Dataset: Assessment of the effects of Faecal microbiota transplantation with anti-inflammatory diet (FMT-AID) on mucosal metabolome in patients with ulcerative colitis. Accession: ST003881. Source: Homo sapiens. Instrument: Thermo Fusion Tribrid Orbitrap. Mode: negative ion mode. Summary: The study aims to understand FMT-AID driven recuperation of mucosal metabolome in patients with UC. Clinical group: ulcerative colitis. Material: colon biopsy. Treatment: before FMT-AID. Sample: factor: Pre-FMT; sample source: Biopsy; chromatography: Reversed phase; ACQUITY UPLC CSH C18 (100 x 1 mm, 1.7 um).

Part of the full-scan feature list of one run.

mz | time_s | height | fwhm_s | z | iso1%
203.0020 | 557 | 5.2e4 | 80 | - | -
230.1221 | 557 | 5.0e4 | 7 | - | -
437.2158 | 557 | 4.5e4 | 7 | - | -
399.2025 | 557 | 4.1e4 | 9 | - | -
297.1347 | 557 | 3.1e4 | 7 | - | -
189.0028 | 557 | 2.7e4 | 103 | - | -
129.9362 | 557 | 2.1e4 | 83 | - | -
279.1239 | 557 | 1.9e4 | 16 | - | -
271.1553 | 557 | 1.8e4 | 20 | - | -
295.1187 | 557 | 1.7e4 | 7 | - | -
345.2284 | 557 | 1.2e4 | 11 | - | -
254.9946 | 557 | 1.2e4 | 46 | - | -
530.2868 | 557 | 1.1e4 | 32 | - | -
325.2021 | 557 | 1.1e4 | 18 | - | -
130.9287 | 557 | 1.1e4 | 11 | - | -
514.2780 | 557 | 8.8e3 | 20 | - | -
588.3308 | 557 | 8.4e3 | 11 | - | -
383.2441 | 559 | 8.3e4 | 11 | 1 | 22
294.1842 | 559 | 4.7e4 | 7 | - | -
188.0104 | 559 | 4.3e4 | 92 | - | -
279.1603 | 559 | 3.7e4 | 5 | - | -
91.0129 | 559 | 3.5e4 | 39 | - | -
393.2283 | 559 | 2.2e4 | 20 | - | -
473.1819 | 559 | 2.1e4 | 7 | - | -
371.2439 | 559 | 1.5e4 | 11 | - | -
409.2235 | 559 | 1.3e4 | 9 | - | -
405.2051 | 559 | 1.1e4 | 16 | - | -
299.1866 | 559 | 1.1e4 | 14 | - | -
224.0619 | 559 | 1.0e4 | 43 | - | -
177.0920 | 560 | 4.8e4 | 9 | - | -
487.1928 | 562 | 8.5e4 | 7 | - | -
658.1728 | 562 | 6.4e4 | 7 | - | -
473.2393 | 562 | 5.9e4 | 7 | - | -
269.1397 | 562 | 5.7e4 | 9 | - | -
682.1499 | 562 | 4.9e4 | 7 | - | -
632.1733 | 562 | 4.2e4 | 7 | - | -
233.1184 | 562 | 3.9e4 | 12 | - | -
728.1559 | 562 | 3.6e4 | 7 | - | -
189.1285 | 562 | 3.2e4 | 7 | - | -
209.0820 | 562 | 2.1e4 | 11 | - | -
398.0649 | 562 | 1.9e4 | 68 | - | -
327.2180 | 562 | 1.8e4 | 39 | - | -
255.1604 | 562 | 1.1e4 | 7 | - | -
112.9875 | 562 | 1.0e4 | 23 | - | -
441.2494 | 564 | 5.0e4 | 7 | - | -
293.1797 | 564 | 4.0e4 | 27 | - | -
90.9943 | 564 | 3.0e4 | 12 | - | -
416.2293 | 564 | 2.3e4 | 9 | - | -
238.0723 | 564 | 1.7e4 | 18 | - | -
337.1660 | 564 | 1.1e4 | 11 | - | -
421.2213 | 566 | 6.5e4 | 5 | - | -
330.1747 | 566 | 5.7e4 | 7 | - | -
247.1705 | 566 | 3.7e4 | 9 | - | -
335.2230 | 566 | 2.5e4 | 7 | - | -
317.1971 | 566 | 2.4e4 | 7 | - | -
467.2393 | 566 | 2.1e4 | 7 | - | -
267.1604 | 566 | 2.0e4 | 34 | - | -
195.1026 | 566 | 1.9e4 | 11 | - | -
301.1657 | 566 | 1.7e4 | 16 | - | -
227.0481 | 568 | 9.9e4 | 9 | - | -
499.1643 | 568 | 5.5e4 | 9 | - | -
405.1866 | 568 | 5.2e4 | 7 | - | -
229.0452 | 568 | 3.6e4 | 7 | - | -
223.1340 | 568 | 2.7e4 | 16 | - | -
239.0598 | 568 | 1.6e4 | 16 | - | -
375.2178 | 568 | 1.4e4 | 9 | - | -
116.9308 | 568 | 9.1e3 | 11 | - | -
115.9226 | 568 | 9.0e3 | 12 | - | -
256.1919 | 569 | 9.7e4 | 7 | - | -
785.4745 | 569 | 8.7e4 | 7 | 1 | 45
187.1339 | 569 | 7.8e4 | 9 | - | -
191.1077 | 569 | 7.1e4 | 9 | - | -
394.2965 | 569 | 5.7e4 | 7 | - | -
311.1860 | 569 | 4.1e4 | 11 | - | -
451.2454 | 569 | 2.9e4 | 5 | - | -
105.0623 | 569 | 2.6e4 | 7 | - | -
672.4054 | 569 | 2.3e4 | 9 | - | -
172.9578 | 569 | 2.0e4 | 50 | - | -
218.9635 | 569 | 2.0e4 | 50 | - | -
269.0781 | 569 | 1.4e4 | 11 | - | -
341.1607 | 569 | 1.3e4 | 9 | - | -
100.9352 | 569 | 1.1e4 | 37 | - | -
191.9462 | 569 | 1.0e4 | 7 | - | -
464.2767 | 571 | 7.0e4 | 9 | 1 | 26
700.4370 | 571 | 5.7e4 | 9 | 1 | 45
686.4212 | 571 | 5.1e4 | 9 | 1 | 45
420.1601 | 571 | 4.4e4 | 5 | - | -
504.2020 | 571 | 3.6e4 | 9 | - | -
493.1839 | 571 | 3.2e4 | 9 | - | -
640.4005 | 571 | 3.0e4 | 9 | - | -
562.2594 | 571 | 2.8e4 | 9 | - | -
509.2994 | 571 | 2.8e4 | 9 | - | -
420.1485 | 571 | 2.6e4 | 7 | - | -
215.1653 | 571 | 2.6e4 | 9 | - | -
331.1918 | 571 | 2.3e4 | 11 | - | -
714.4527 | 571 | 1.9e4 | 9 | - | -
462.2610 | 571 | 1.6e4 | 7 | - | -
252.0879 | 571 | 1.6e4 | 7 | - | -
486.2283 | 571 | 1.5e4 | 9 | - | -
130.9470 | 571 | 1.2e4 | 16 | - | -
684.4238 | 573 | 5.7e4 | 11 | - | -
315.1815 | 573 | 4.3e4 | 7 | - | -
211.1340 | 573 | 1.9e4 | 12 | - | -
209.1547 | 575 | 1.0e5 | 12 | - | -
117.0191 | 575 | 7.6e4 | 9 | - | -
355.1763 | 575 | 6.9e4 | 9 | - | -
464.3146 | 575 | 4.6e4 | 46 | 1 | 29
429.1507 | 575 | 3.4e4 | 7 | - | -
195.1390 | 575 | 2.7e4 | 7 | - | -
423.1338 | 575 | 2.1e4 | 7 | - | -
323.1864 | 575 | 1.7e4 | 7 | - | -
572.2920 | 575 | 1.0e4 | 21 | - | -
329.1526 | 576 | 7.4e4 | 7 | - | -
397.2596 | 576 | 6.9e4 | 11 | 1 | 24
210.0772 | 576 | 6.6e4 | 7 | - | -
587.3592 | 576 | 6.5e4 | 7 | - | -
393.1012 | 576 | 3.5e4 | 7 | - | -
356.1716 | 576 | 3.0e4 | 7 | - | -
337.1660 | 576 | 2.7e4 | 11 | - | -
447.1660 | 576 | 2.1e4 | 9 | - | -
704.3376 | 576 | 2.0e4 | 14 | - | -
271.0725 | 576 | 1.6e4 | 25 | - | -
299.1865 | 576 | 1.4e4 | 7 | - | -
698.3206 | 576 | 1.2e4 | 7 | - | -
333.1354 | 576 | 1.1e4 | 57 | - | -
217.1446 | 576 | 1.1e4 | 10 | - | -
112.9876 | 576 | 1.1e4 | 12 | - | -
401.1946 | 578 | 9.4e4 | 7 | - | -
244.1378 | 578 | 9.0e4 | 9 | - | -
339.1815 | 578 | 6.7e4 | 7 | - | -
169.1233 | 578 | 6.5e4 | 7 | - | -
426.2264 | 578 | 5.0e4 | 73 | - | -
558.3334 | 578 | 4.5e4 | 18 | 1 | 27
279.1604 | 578 | 2.7e4 | 12 | - | -
338.2338 | 578 | 2.7e4 | 11 | - | -
355.2490 | 578 | 2.6e4 | 14 | - | -
325.2020 | 578 | 2.6e4 | 11 | - | -
436.2832 | 578 | 2.1e4 | 55 | - | -
526.3170 | 578 | 1.6e4 | 62 | - | -
508.3403 | 578 | 1.5e4 | 23 | - | -
518.2870 | 578 | 1.5e4 | 21 | - | -
452.3148 | 578 | 1.2e4 | 18 | - | -
640.2930 | 578 | 1.2e4 | 14 | - | -
588.3313 | 578 | 1.0e4 | 11 | - | -
244.1636 | 580 | 9.6e4 | 5 | - | -
215.1289 | 580 | 5.5e4 | 7 | - | -
307.1916 | 580 | 2.4e4 | 9 | - | -
457.1909 | 580 | 2.2e4 | 16 | - | -
506.3252 | 580 | 2.0e4 | 30 | - | -
411.2753 | 580 | 1.5e4 | 11 | - | -
654.3084 | 580 | 1.4e4 | 19 | - | -
621.3061 | 580 | 1.2e4 | 37 | - | -
213.0153 | 580 | 1.1e4 | 28 | - | -
307.1551 | 582 | 4.3e4 | 12 | - | -
288.1640 | 582 | 3.3e4 | 7 | - | -
255.1603 | 582 | 3.3e4 | 11 | - | -
287.1865 | 582 | 2.5e4 | 16 | - | -
475.1641 | 582 | 1.7e4 | 11 | - | -
463.2081 | 582 | 1.1e4 | 7 | - | -
392.2083 | 582 | 8.8e3 | 12 | - | -
227.1653 | 583 | 8.1e4 | 7 | - | -
425.3023 | 583 | 7.5e4 | 9 | 1 | 20
741.4379 | 583 | 6.8e4 | 7 | - | -
283.2433 | 583 | 4.2e4 | 25 | - | -
399.2025 | 583 | 4.0e4 | 9 | - | -
343.1399 | 583 | 3.3e4 | 9 | - | -
357.2648 | 583 | 2.3e4 | 9 | - | -
295.1554 | 583 | 2.2e4 | 11 | - | -
496.2646 | 583 | 2.0e4 | 18 | - | -
502.2848 | 583 | 1.4e4 | 20 | - | -
326.2339 | 583 | 1.3e4 | 7 | - | -
179.0713 | 583 | 1.2e4 | 23 | - | -
530.3251 | 583 | 9.9e3 | 18 | - | -
115.9228 | 583 | 8.0e3 | 18 | - | -
717.4378 | 585 | 4.7e4 | 14 | - | -
381.2648 | 585 | 4.4e4 | 14 | 1 | 27
229.1810 | 585 | 2.9e4 | 9 | - | -
427.1584 | 585 | 2.9e4 | 20 | - | -
616.2847 | 585 | 2.7e4 | 30 | - | -
525.2816 | 585 | 1.5e4 | 23 | - | -
387.1946 | 587 | 2.5e4 | 12 | - | -
480.1893 | 587 | 2.3e4 | 14 | - | -
610.2678 | 587 | 1.8e4 | 23 | - | -
289.1482 | 587 | 1.0e4 | 59 | - | -
257.1397 | 587 | 9.8e3 | 25 | - | -
213.1497 | 589 | 3.1e4 | 14 | - | -
329.1970 | 589 | 1.1e4 | 14 | - | -
201.1133 | 589 | 9.4e3 | 23 | - | -
303.2424 | 591 | 2.2e4 | 20 | - | -
432.1611 | 591 | 1.6e4 | 25 | - | -
283.2643 | 591 | 1.2e4 | 16 | - | -
267.1236 | 592 | 7.7e4 | 7 | - | -
241.1447 | 592 | 7.3e4 | 11 | - | -
311.1859 | 592 | 7.1e4 | 5 | - | -
580.2351 | 592 | 4.7e4 | 27 | 1 | 38
961.6281 | 592 | 4.1e4 | 16 | 1 | 43
451.1637 | 592 | 3.4e4 | 27 | - | -
303.2210 | 592 | 2.6e4 | 18 | - | -
303.2466 | 592 | 1.8e4 | 20 | - | -
448.1558 | 592 | 1.5e4 | 20 | - | -
449.1636 | 592 | 1.4e4 | 25 | - | -
360.2264 | 592 | 1.3e4 | 11 | - | -
453.1597 | 592 | 1.3e4 | 23 | - | -
417.2140 | 592 | 1.2e4 | 18 | - | -
269.1761 | 592 | 1.1e4 | 18 | - | -
538.2679 | 592 | 1.0e4 | 11 | - | -
488.3146 | 594 | 9.1e4 | 32 | 1 | 27
387.2865 | 594 | 8.7e4 | 7 | - | -
257.1760 | 594 | 7.5e4 | 9 | - | -
469.3648 | 594 | 4.2e4 | 7 | - | -
480.4271 | 594 | 3.2e4 | 25 | 1 | 25
303.1738 | 594 | 2.1e4 | 12 | - | -
439.2076 | 594 | 2.0e4 | 23 | - | -
631.4736 | 594 | 1.9e4 | 14 | - | -
608.4770 | 594 | 1.7e4 | 16 | - | -
434.1946 | 594 | 1.5e4 | 21 | - | -
120.0770 | 594 | 1.5e4 | 23 | - | -
258.1536 | 594 | 1.4e4 | 7 | - | -
301.2025 | 594 | 1.1e4 | 9 | - | -
806.5017 | 594 | 8.6e3 | 9 | - | -
120.0784 | 594 | 7.9e3 | 12 | - | -
480.2891 | 596 | 5.4e4 | 23 | - | -
303.2229 | 596 | 4.1e4 | 21 | - | -
349.2384 | 596 | 3.7e4 | 25 | 1 | 24
303.2907 | 596 | 2.7e4 | 21 | - | -
327.1634 | 596 | 2.2e4 | 52 | - | -
193.0999 | 596 | 2.1e4 | 43 | - | -
238.0722 | 596 | 1.7e4 | 9 | - | -
343.2280 | 596 | 1.6e4 | 7 | - | -
475.1978 | 598 | 6.5e4 | 9 | - | -
201.1496 | 598 | 6.5e4 | 7 | - | -
243.1966 | 598 | 6.4e4 | 9 | - | -
359.2227 | 598 | 4.0e4 | 16 | - | -
343.2126 | 598 | 3.8e4 | 9 | - | -
376.9852 | 598 | 1.5e4 | 7 | - | -
433.1911 | 599 | 6.8e4 | 27 | - | -
490.1663 | 599 | 4.5e4 | 25 | 1 | 35
690.3962 | 599 | 3.7e4 | 20 | 1 | 55
607.4736 | 599 | 3.2e4 | 20 | - | -
287.2230 | 599 | 2.6e4 | 44 | - | -
300.2545 | 599 | 2.5e4 | 11 | - | -
416.3172 | 599 | 2.0e4 | 29 | - | -
363.2099 | 599 | 1.7e4 | 27 | - | -
480.3417 | 599 | 1.7e4 | 21 | - | -
422.1325 | 599 | 1.7e4 | 18 | - | -
325.1956 | 599 | 1.4e4 | 32 | - | -
130.9287 | 599 | 1.4e4 | 37 | - | -
75.8080 | 599 | 1.0e4 | 14 | - | -
501.1785 | 599 | 1.0e4 | 20 | - | -
168.0302 | 599 | 8.4e3 | 16 | - | -
215.1653 | 601 | 9.7e4 | 9 | - | -
277.1811 | 601 | 7.3e4 | 9 | - | -
330.7621 | 601 | 6.6e4 | 7 | - | -
328.7642 | 601 | 6.2e4 | 7 | - | -
392.3172 | 601 | 5.8e4 | 27 | 1 | 25
309.2073 | 601 | 3.8e4 | 25 | - | -
339.2096 | 601 | 3.3e4 | 18 | - | -
666.3963 | 601 | 3.2e4 | 16 | - | -
480.1968 | 601 | 2.9e4 | 29 | - | -
480.2833 | 601 | 1.8e4 | 23 | - | -
100.9258 | 601 | 1.1e4 | 11 | - | -
301.2389 | 601 | 1.1e4 | 12 | - | -
380.2807 | 603 | 5.7e4 | 9 | - | -
379.2491 | 603 | 3.4e4 | 9 | - | -
303.1764 | 603 | 2.7e4 | 21 | - | -
255.2331 | 603 | 1.9e4 | 16 | - | -
354.3016 | 603 | 1.2e4 | 9 | - | -
118.9326 | 603 | 9.7e3 | 14 | - | -
84.9905 | 603 | 8.6e3 | 18 | - | -
313.2385 | 605 | 7.9e4 | 20 | 1 | 18
264.0879 | 605 | 5.1e4 | 7 | - | -
239.1654 | 605 | 5.0e4 | 7 | - | -
90.9941 | 605 | 3.3e4 | 89 | - | -
435.2965 | 605 | 3.2e4 | 9 | - | -
325.2384 | 605 | 2.1e4 | 27 | - | -
303.2934 | 605 | 1.7e4 | 18 | - | -
215.1289 | 605 | 1.3e4 | 11 | - | -
437.2914 | 605 | 1.2e4 | 7 | - | -
112.9877 | 605 | 9.8e3 | 39 | - | -
253.0832 | 607 | 9.2e4 | 11 | - | -
271.1916 | 607 | 8.2e4 | 9 | - | -
347.1841 | 607 | 5.8e4 | 7 | - | -
491.2763 | 607 | 5.2e4 | 7 | - | -
173.5391 | 607 | 4.3e4 | 18 | - | -
367.1916 | 607 | 4.1e4 | 9 | - | -
283.1916 | 607 | 2.9e4 | 18 | - | -
341.2335 | 607 | 2.2e4 | 20 | - | -
100.9224 | 607 | 1.0e4 | 30 | - | -
115.9069 | 607 | 9.3e3 | 12 | - | -
191.0197 | 607 | 9.2e3 | 36 | - | -
255.1241 | 607 | 8.7e3 | 14 | - | -
247.1705 | 608 | 6.2e4 | 9 | - | -
347.1995 | 608 | 4.8e4 | 11 | - | -
239.0675 | 608 | 2.4e4 | 9 | - | -
452.3147 | 608 | 2.2e4 | 16 | - | -
130.9288 | 608 | 1.8e4 | 48 | - | -
534.3570 | 608 | 1.7e4 | 25 | - | -
667.3989 | 608 | 1.5e4 | 11 | - | -
572.4820 | 608 | 1.5e4 | 27 | - | -
389.2543 | 608 | 1.4e4 | 16 | - | -
242.1763 | 608 | 1.2e4 | 23 | - | -
341.2700 | 608 | 1.0e4 | 12 | - | -
309.1016 | 608 | 9.3e3 | 12 | - | -
448.3070 | 610 | 7.5e4 | 7 | - | -
645.3397 | 610 | 7.4e4 | 7 | - | -
389.2369 | 610 | 6.3e4 | 14 | - | -
257.2124 | 610 | 5.1e4 | 11 | - | -
377.2101 | 610 | 2.9e4 | 11 | - | -
255.1967 | 610 | 1.8e4 | 21 | - | -
580.4948 | 610 | 1.8e4 | 30 | - | -
307.1915 | 610 | 1.8e4 | 7 | - | -
325.1953 | 610 | 1.7e4 | 12 | - | -
424.1561 | 610 | 1.5e4 | 18 | - | -
416.2291 | 610 | 1.5e4 | 110 | - | -
226.9660 | 610 | 1.3e4 | 32 | - | -
409.1910 | 610 | 1.2e4 | 9 | - | -
310.1781 | 610 | 1.1e4 | 121 | - | -
138.0559 | 610 | 1.1e4 | 36 | - | -
232.9320 | 610 | 1.1e4 | 36 | - | -
299.2230 | 610 | 9.9e3 | 9 | - | -
68.9955 | 610 | 9.6e3 | 64 | - | -
441.2521 | 610 | 8.9e3 | 21 | - | -
221.1548 | 612 | 9.5e4 | 7 | - | -
402.3590 | 612 | 6.0e4 | 9 | - | -
466.1665 | 612 | 4.5e4 | 16 | 1 | 26
470.3489 | 612 | 4.1e4 | 9 | - | -
427.1639 | 612 | 3.9e4 | 14 | - | -
415.2703 | 612 | 2.5e4 | 12 | - | -
325.1729 | 612 | 2.3e4 | 41 | - | -
337.1844 | 612 | 2.2e4 | 125 | - | -
642.3956 | 612 | 2.0e4 | 11 | - | -
414.3227 | 612 | 1.9e4 | 12 | - | -
765.5279 | 612 | 1.4e4 | 94 | - | -
182.0458 | 612 | 1.3e4 | 142 | - | -
459.2155 | 612 | 1.3e4 | 55 | - | -
291.1643 | 612 | 1.1e4 | 16 | - | -
184.9159 | 612 | 9.5e3 | 25 | - | -
72.9929 | 612 | 8.9e3 | 12 | - | -
315.1967 | 614 | 8.0e4 | 9 | - | -
426.3016 | 614 | 7.6e4 | 20 | - | -
582.5106 | 614 | 7.6e4 | 30 | - | -
91.0133 | 614 | 3.5e4 | 30 | - | -
371.1997 | 614 | 2.6e4 | 7 | - | -
309.1533 | 614 | 2.2e4 | 66 | - | -
325.1200 | 614 | 1.5e4 | 46 | - | -
207.1027 | 614 | 1.3e4 | 27 | - | -
668.4570 | 614 | 1.2e4 | 23 | - | -
309.1747 | 615 | 7.8e4 | 130 | - | -
415.2257 | 615 | 6.2e4 | 114 | - | -
337.2386 | 615 | 3.2e4 | 21 | - | -
229.1810 | 615 | 3.2e4 | 14 | - | -
314.1679 | 615 | 2.4e4 | 125 | - | -
476.3148 | 615 | 2.2e4 | 18 | - | -
408.1612 | 615 | 1.8e4 | 14 | - | -
537.3264 | 615 | 1.8e4 | 71 | - | -
389.2099 | 615 | 1.4e4 | 101 | - | -
572.2916 | 615 | 1.3e4 | 41 | - | -
378.9185 | 615 | 1.3e4 | 23 | - | -
429.1592 | 615 | 1.2e4 | 14 | - | -
325.1483 | 615 | 1.2e4 | 59 | - | -
546.2824 | 615 | 1.1e4 | 36 | - | -
601.3263 | 615 | 9.8e3 | 32 | - | -
453.2319 | 617 | 5.5e4 | 132 | 1 | 35
477.2496 | 617 | 5.4e4 | 11 | - | -
363.2543 | 617 | 3.0e4 | 18 | - | -
749.5724 | 617 | 2.2e4 | 25 | - | -
311.1808 | 617 | 1.8e4 | 32 | - | -
328.6640 | 617 | 1.5e4 | 73 | - | -
356.9793 | 617 | 1.3e4 | 16 | - | -
145.9307 | 617 | 1.3e4 | 29 | - | -
780.5676 | 617 | 1.2e4 | 41 | - | -
241.1810 | 619 | 8.3e4 | 9 | - | -
383.2230 | 619 | 6.4e4 | 9 | - | -
305.2123 | 619 | 4.8e4 | 9 | - | -
328.1835 | 619 | 3.1e4 | 117 | - | -
323.1688 | 619 | 2.9e4 | 46 | - | -
427.3049 | 619 | 2.2e4 | 21 | - | -
127.0148 | 619 | 1.2e4 | 16 | - | -
333.1356 | 619 | 1.1e4 | 32 | - | -
112.9990 | 619 | 1.1e4 | 37 | - | -
285.2073 | 621 | 8.6e4 | 9 | - | -
471.2424 | 621 | 8.6e4 | 82 | 1 | 28
299.1490 | 621 | 5.1e4 | 121 | 1 | 19
393.1719 | 621 | 4.9e4 | 48 | 1 | 20
165.0408 | 621 | 3.1e4 | 7 | - | -
583.5141 | 621 | 3.1e4 | 29 | - | -
644.3937 | 621 | 2.4e4 | 12 | 1 | 31
515.3050 | 621 | 2.1e4 | 77 | - | -
484.2765 | 621 | 1.7e4 | 123 | - | -
626.3679 | 621 | 1.7e4 | 14 | - | -
325.2489 | 621 | 1.5e4 | 66 | - | -
850.5612 | 621 | 1.4e4 | 32 | - | -
533.2887 | 621 | 1.4e4 | 112 | - | -
311.1088 | 621 | 1.3e4 | 73 | - | -
815.5540 | 621 | 1.3e4 | 16 | - | -
574.3127 | 621 | 1.2e4 | 9 | - | -
140.0352 | 621 | 9.7e3 | 43 | - | -
297.1626 | 621 | 8.3e3 | 12 | - | -
778.5611 | 623 | 9.9e4 | 59 | - | -
291.1603 | 623 | 9.5e4 | 12 | 1 | 19
